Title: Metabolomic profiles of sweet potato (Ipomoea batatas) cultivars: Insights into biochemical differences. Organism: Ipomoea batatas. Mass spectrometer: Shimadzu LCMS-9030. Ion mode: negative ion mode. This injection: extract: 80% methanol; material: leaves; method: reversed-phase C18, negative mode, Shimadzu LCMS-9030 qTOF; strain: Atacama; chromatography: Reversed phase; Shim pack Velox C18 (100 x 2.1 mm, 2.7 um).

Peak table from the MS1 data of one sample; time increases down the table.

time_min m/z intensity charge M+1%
6.70 596.1540 1.7e3 - -
6.70 579.8845 1.7e3 - -
6.70 580.8930 1.2e3 - -
6.70 577.1178 1.2e3 - -
6.70 581.1777 1.1e3 - -
6.70 293.2124 1.4e3 - -
6.70 397.2272 2.8e3 - -
6.70 595.8853 1.4e3 - -
6.70 581.0395 1.2e3 3 84
6.70 580.7204 1.1e3 - -
6.71 648.2764 3.9e3 - -
6.71 627.2860 1.7e3 - -
6.71 580.8418 1.6e3 - -
6.71 596.4625 1.4e3 - -
6.71 596.0758 1.7e3 - -
6.71 581.1110 1.4e3 - -
6.71 597.0357 1.3e3 - -
6.71 579.7308 1.3e3 - -
6.71 597.4092 1.1e3 - -
6.71 579.6092 1.0e3 - -
6.71 596.8968 1.0e3 - -
6.71 596.9499 1.7e3 2 76
6.71 595.9131 1.5e3 - -
6.71 598.0033 1.4e3 - -
6.71 559.8811 1.3e3 - -
6.71 596.1086 1.2e3 - -
6.72 596.8676 1.9e3 - -
6.72 579.7921 1.7e3 - -
6.72 597.1008 1.6e3 - -
6.72 580.1990 1.4e3 1 27
6.72 596.7441 1.2e3 - -
6.72 581.0098 1.2e3 - -
6.72 579.9877 2.7e3 - -
6.72 596.1944 2.4e3 - -
6.72 665.2820 2.2e3 - -
6.72 581.4606 9.8e2 - -
6.73 649.2736 1.9e3 - -
6.73 313.1673 1.6e3 - -
6.73 279.1681 1.5e3 - -
6.73 579.8443 1.4e3 - -
